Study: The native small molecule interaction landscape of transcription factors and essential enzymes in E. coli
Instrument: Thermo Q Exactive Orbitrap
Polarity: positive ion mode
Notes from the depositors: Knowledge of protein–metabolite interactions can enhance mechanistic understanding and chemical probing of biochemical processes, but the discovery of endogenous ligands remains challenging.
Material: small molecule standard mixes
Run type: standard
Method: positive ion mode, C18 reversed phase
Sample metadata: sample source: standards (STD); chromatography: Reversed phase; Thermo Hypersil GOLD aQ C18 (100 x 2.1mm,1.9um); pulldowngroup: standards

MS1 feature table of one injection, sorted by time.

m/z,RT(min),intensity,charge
322.881,3.37,4.2e4,-
441.274,3.38,1.9e5,1
558.261,3.38,1.2e5,1
282.919,3.38,3.8e4,-
544.102,3.40,1.6e5,-
397.070,3.40,9.1e4,-
273.042,3.40,8.7e4,-
223.042,3.40,5.5e4,-
408.788,3.40,4.7e4,-
381.801,3.40,3.9e4,-
240.909,3.40,3.8e4,-
408.824,3.40,3.5e4,-
300.886,3.40,3.4e4,-
181.031,3.40,3.2e4,-
194.961,3.40,2.9e4,-
294.920,3.42,2.9e5,-
361.091,3.42,6.5e4,-
274.851,3.42,5.0e4,-
572.097,3.42,4.7e4,-
198.952,3.42,2.4e4,-
162.091,3.43,3.4e5,-
335.021,3.43,1.2e5,-
206.081,3.43,1.2e5,-
284.961,3.43,6.5e4,-
276.268,3.43,5.8e4,-
316.639,3.43,5.1e4,-
201.995,3.45,3.2e5,1
276.031,3.45,2.9e5,-
234.021,3.45,2.8e5,-
496.135,3.45,2.5e5,-
285.009,3.45,2.4e5,-
258.061,3.45,2.1e5,-
289.013,3.45,1.5e5,-
407.946,3.45,1.5e5,-
331.014,3.45,1.5e5,-
217.990,3.45,1.4e5,-
244.026,3.45,1.3e5,-
294.006,3.45,1.3e5,-
188.070,3.45,8.3e4,-
231.969,3.45,6.7e4,-
204.011,3.45,6.3e4,-
220.005,3.45,6.0e4,-
190.437,3.45,6.0e4,-
277.987,3.45,5.4e4,-
260.021,3.45,5.4e4,-
394.808,3.45,4.4e4,-
269.283,3.45,3.5e4,-
271.180,3.45,3.1e4,-
181.171,3.46,3.4e5,1
292.049,3.46,7.5e4,-
194.154,3.46,5.4e4,-
353.032,3.46,5.3e4,-
293.009,3.46,5.1e4,-
298.909,3.46,4.9e4,-
212.870,3.46,4.3e4,-
205.970,3.46,4.1e4,-
167.085,3.46,3.8e4,-
320.921,3.46,3.2e4,-
285.862,3.46,3.0e4,-
182.096,3.46,2.9e4,-
273.123,3.48,2.8e5,-
222.091,3.48,2.7e5,-
573.042,3.48,2.2e5,-
183.068,3.48,1.8e5,-
497.299,3.48,1.7e5,-
509.097,3.48,1.5e5,-
297.123,3.48,1.3e5,-
405.180,3.48,1.1e5,-
184.075,3.48,9.5e4,-
194.096,3.48,9.2e4,-
166.065,3.48,8.5e4,-
359.184,3.48,8.2e4,-
248.211,3.48,8.1e4,-
598.482,3.48,6.3e4,-
263.901,3.48,6.2e4,-
206.995,3.48,5.0e4,-
230.995,3.48,4.3e4,-
207.875,3.48,4.1e4,-
303.050,3.48,3.8e4,-
248.967,3.48,3.7e4,-
269.247,3.48,3.4e4,-
254.924,3.48,3.3e4,-
294.903,3.48,2.9e4,-
224.128,3.50,3.4e5,1
423.191,3.50,3.3e5,1
283.143,3.50,1.7e5,-
407.415,3.50,1.7e5,-
450.207,3.50,1.4e5,-
290.925,3.50,1.1e5,-
196.075,3.50,8.8e4,-
368.785,3.50,7.4e4,-
199.180,3.50,5.6e4,-
209.964,3.50,5.3e4,-
363.826,3.50,4.1e4,-
162.968,3.50,3.6e4,-
166.086,3.50,2.6e4,-
164.984,3.51,3.6e5,-
483.122,3.51,2.2e5,-
307.154,3.51,5.5e4,-
195.138,3.51,5.4e4,-
153.091,3.51,3.8e4,-
477.139,3.53,2.2e5,-
343.190,3.53,1.2e5,-
301.179,3.53,5.8e4,-
279.159,3.53,4.4e4,-
178.872,3.53,4.3e4,-
170.096,3.53,4.1e4,-
265.252,3.53,4.1e4,-
209.117,3.53,3.4e4,-
303.206,3.54,2.8e5,-
453.275,3.54,2.2e5,-
441.274,3.54,1.5e5,-
469.268,3.54,1.2e5,-
165.086,3.54,1.2e5,-
471.285,3.54,1.1e5,-
230.890,3.54,1.1e5,-
261.160,3.54,6.6e4,-
344.061,3.54,6.4e4,-
276.841,3.54,5.9e4,-
236.175,3.54,5.0e4,-
181.086,3.54,4.4e4,-
151.075,3.54,4.4e4,-
227.128,3.54,4.3e4,-
225.148,3.54,3.8e4,-
275.057,3.56,3.6e5,-
479.932,3.56,2.0e5,-
440.265,3.56,1.9e5,-
555.215,3.56,1.6e5,-
455.541,3.56,1.4e5,-
244.867,3.56,1.2e5,-
257.046,3.56,1.1e5,-
291.896,3.56,9.5e4,-
421.153,3.56,9.3e4,-
173.164,3.56,8.6e4,-
194.118,3.56,8.5e4,-
304.904,3.56,5.8e4,-
276.893,3.56,5.6e4,-
267.268,3.56,4.7e4,-
493.245,3.58,2.0e5,-
166.122,3.58,1.9e5,-
502.193,3.58,1.2e5,-
268.859,3.58,1.0e5,-
455.082,3.58,8.0e4,-
210.935,3.58,7.2e4,-
290.889,3.58,7.0e4,-
284.266,3.58,5.9e4,-
160.990,3.58,5.4e4,-
245.865,3.58,3.2e4,-
173.961,3.59,3.2e5,-
464.217,3.59,3.1e5,-
279.034,3.59,1.8e5,-
210.021,3.59,1.2e5,-
275.039,3.59,1.1e5,-
816.975,3.59,1.0e5,-
168.995,3.59,9.2e4,-
386.189,3.59,8.4e4,-
298.154,3.59,8.4e4,-
390.311,3.59,7.8e4,-
387.056,3.59,7.7e4,-
563.065,3.61,3.0e5,-
609.071,3.61,2.1e5,-
528.107,3.61,2.0e5,1
599.042,3.61,2.0e5,-
455.109,3.61,1.9e5,-
447.167,3.61,1.8e5,-
466.196,3.61,1.8e5,-
581.075,3.61,1.4e5,-
417.135,3.62,3.6e5,-
485.137,3.62,3.3e5,-
479.156,3.62,3.0e5,-
269.190,3.62,2.9e5,-
291.174,3.62,2.6e5,-
396.979,3.62,2.6e5,-
281.189,3.62,2.2e5,-
399.125,3.62,2.1e5,-
558.260,3.62,2.0e5,-
493.171,3.62,1.9e5,-
496.135,3.62,1.8e5,-
471.122,3.62,1.5e5,-
467.136,3.62,1.4e5,-
279.174,3.62,1.4e5,-
392.021,3.62,1.3e5,-
179.106,3.62,1.3e5,-
315.195,3.62,1.3e5,-
433.130,3.62,1.3e5,-
595.090,3.62,1.2e5,-
410.995,3.62,7.5e4,-
289.073,3.64,3.2e5,-
274.086,3.64,2.4e5,-
259.122,3.64,2.1e5,-
263.116,3.64,2.1e5,-
279.044,3.64,2.0e5,-
526.306,3.64,1.9e5,-
263.143,3.64,1.9e5,-
558.118,3.64,1.9e5,-
259.111,3.64,1.7e5,-
387.002,3.64,1.6e5,-
422.146,3.64,1.4e5,-
260.081,3.64,1.4e5,-
209.084,3.64,1.4e5,-
378.969,3.64,1.4e5,-
249.127,3.64,1.3e5,-
259.062,3.64,1.2e5,-
402.006,3.64,1.1e5,-
398.976,3.64,9.9e4,-
456.981,3.64,8.8e4,-
349.052,3.64,8.4e4,-
497.197,3.66,3.5e5,-
603.067,3.66,3.3e5,1
420.150,3.66,3.1e5,-
481.399,3.66,2.3e5,-
496.207,3.66,2.3e5,-
723.215,3.66,2.3e5,-
508.170,3.66,2.3e5,-
517.166,3.66,1.9e5,-
414.103,3.66,1.4e5,-
167.106,3.66,5.6e4,-
345.079,3.67,3.5e5,-
226.623,3.67,3.5e5,-
388.074,3.67,3.3e5,-
593.139,3.67,3.2e5,-
396.997,3.67,2.9e5,-
656.092,3.67,2.9e5,-
631.110,3.67,2.9e5,-
478.942,3.67,2.6e5,-
370.065,3.67,2.5e5,-
373.100,3.67,2.2e5,-
379.080,3.67,2.1e5,-
309.057,3.67,2.1e5,-
379.017,3.67,1.9e5,-
366.033,3.67,1.9e5,-
289.977,3.67,1.9e5,-
341.083,3.67,1.9e5,-
182.063,3.67,1.8e5,-
271.967,3.67,1.8e5,-
359.094,3.67,1.8e5,-
182.048,3.67,1.7e5,-
309.067,3.67,1.7e5,-
339.095,3.67,1.7e5,2
389.046,3.67,1.6e5,-
362.087,3.67,1.6e5,-
185.647,3.67,1.5e5,-
327.031,3.67,1.5e5,-
174.021,3.67,1.4e5,-
228.000,3.67,1.3e5,-
227.977,3.67,1.3e5,-
352.054,3.67,1.2e5,-
502.985,3.67,1.1e5,-
316.169,3.67,1.1e5,-
359.012,3.67,1.0e5,-
439.021,3.67,9.5e4,-
576.075,3.67,9.3e4,-
480.939,3.67,9.0e4,-
387.087,3.67,7.4e4,-
441.297,3.67,6.1e4,-
486.975,3.67,5.6e4,-
359.085,3.69,2.5e5,-
339.085,3.69,2.4e5,-
327.046,3.69,2.2e5,-
372.137,3.69,2.1e5,-
282.123,3.69,1.9e5,-
427.072,3.69,1.6e5,-
379.062,3.69,1.6e5,-
356.049,3.69,1.6e5,-
341.045,3.69,1.4e5,-
541.069,3.69,1.3e5,-
302.154,3.69,1.1e5,-
421.211,3.69,1.1e5,-
245.988,3.69,9.9e4,-
460.931,3.69,9.7e4,-
221.058,3.69,9.5e4,-
296.139,3.69,9.2e4,-
464.373,3.69,9.2e4,-
387.071,3.69,7.3e4,-
481.058,3.69,7.1e4,-
253.143,3.70,6.6e4,-
508.136,3.72,2.2e5,-
408.087,3.72,1.6e5,-
338.196,3.72,1.3e5,-
393.052,3.72,1.3e5,-
252.244,3.72,1.1e5,-
272.143,3.72,1.0e5,-
448.154,3.72,8.0e4,-
247.169,3.72,7.8e4,-
545.301,3.72,6.6e4,-
293.174,3.72,6.6e4,-
287.057,3.72,5.0e4,-
176.984,3.72,4.3e4,-
284.266,3.72,3.9e4,-
182.977,3.74,5.0e4,-
273.078,3.74,4.8e4,-
553.157,3.75,3.4e5,1
276.032,3.75,3.4e5,-
588.075,3.75,3.1e5,1
299.025,3.75,2.9e5,-
295.995,3.75,2.1e5,-
220.097,3.75,2.0e5,-
345.030,3.75,1.9e5,-
494.229,3.75,1.5e5,-
290.047,3.75,1.4e5,-
609.281,3.75,1.4e5,-
322.122,3.75,1.3e5,-
275.995,3.75,1.2e5,-
201.995,3.75,1.1e5,-
482.120,3.75,9.7e4,-
692.167,3.75,9.4e4,-
544.103,3.75,8.3e4,-
158.096,3.75,8.0e4,-
202.086,3.75,7.7e4,-
268.904,3.75,7.4e4,-
170.548,3.75,7.1e4,-
343.084,3.75,6.5e4,-
183.061,3.75,4.9e4,-
480.141,3.77,1.3e5,-
272.854,3.77,1.3e5,-
209.117,3.77,9.1e4,-
309.907,3.77,8.7e4,-
280.888,3.77,5.9e4,-
603.173,3.77,4.7e4,-
732.453,3.79,1.3e5,-
279.159,3.79,4.4e4,-
323.916,3.79,3.7e4,-
447.347,3.79,3.7e4,-
150.951,3.79,3.4e4,-
331.115,3.80,1.8e5,-
574.358,3.80,6.9e4,-
163.075,3.80,5.2e4,-
341.286,3.80,4.6e4,-
177.864,3.80,4.5e4,-
491.136,3.82,3.7e5,-
427.120,3.82,3.4e5,-
515.128,3.82,3.4e5,1
307.169,3.82,3.3e5,-
509.147,3.82,2.7e5,-
301.159,3.82,2.6e5,-
295.169,3.82,2.4e5,-
297.184,3.82,2.3e5,-
275.143,3.82,2.1e5,-
239.143,3.82,2.0e5,-
566.161,3.82,2.0e5,-
463.096,3.82,1.9e5,-
639.062,3.82,1.9e5,-
267.137,3.82,1.7e5,-
431.162,3.82,1.7e5,-
223.111,3.82,1.7e5,-
185.096,3.82,1.7e5,-
211.111,3.82,1.7e5,-
394.037,3.82,1.6e5,-
253.122,3.82,1.6e5,-
225.127,3.82,1.6e5,-
413.172,3.82,1.5e5,-
263.143,3.82,1.5e5,-
289.158,3.82,1.4e5,-
173.096,3.82,1.4e5,-
457.153,3.82,1.4e5,-
267.174,3.82,1.3e5,-
235.112,3.82,1.2e5,-
720.452,3.82,1.2e5,-
222.104,3.82,1.2e5,-
241.122,3.82,1.0e5,-
219.117,3.82,9.2e4,-
161.096,3.82,9.2e4,-
177.091,3.82,8.5e4,-
159.080,3.82,6.1e4,-
505.152,3.82,5.7e4,-
239.164,3.82,4.4e4,-
249.127,3.82,4.3e4,-
256.841,3.82,4.2e4,-
227.200,3.82,3.9e4,-
702.441,3.83,2.7e5,-
213.146,3.83,2.0e5,-
619.029,3.83,2.0e5,-
237.148,3.83,1.5e5,-
383.161,3.83,1.4e5,-
524.149,3.83,9.2e4,-
173.059,3.83,8.4e4,-
320.293,3.83,8.0e4,-
265.180,3.83,7.4e4,-
277.128,3.83,5.6e4,-
210.936,3.83,4.7e4,-
323.021,3.85,3.5e5,-
445.297,3.85,3.2e5,-
209.153,3.85,2.3e5,-
307.192,3.85,2.2e5,-
163.148,3.85,1.8e5,-
283.153,3.85,1.4e5,-
281.201,3.85,1.2e5,-
221.153,3.85,4.8e4,-
227.128,3.85,4.7e4,-
160.990,3.85,4.3e4,-
152.061,3.86,3.4e5,-
177.054,3.86,3.3e5,-
245.078,3.86,1.8e5,-
284.059,3.86,1.7e5,-
298.149,3.86,1.1e5,-
202.873,3.86,4.9e4,-
283.130,3.88,2.5e5,-
166.077,3.88,1.6e5,-
529.140,3.88,1.5e5,-
516.033,3.88,1.3e5,-
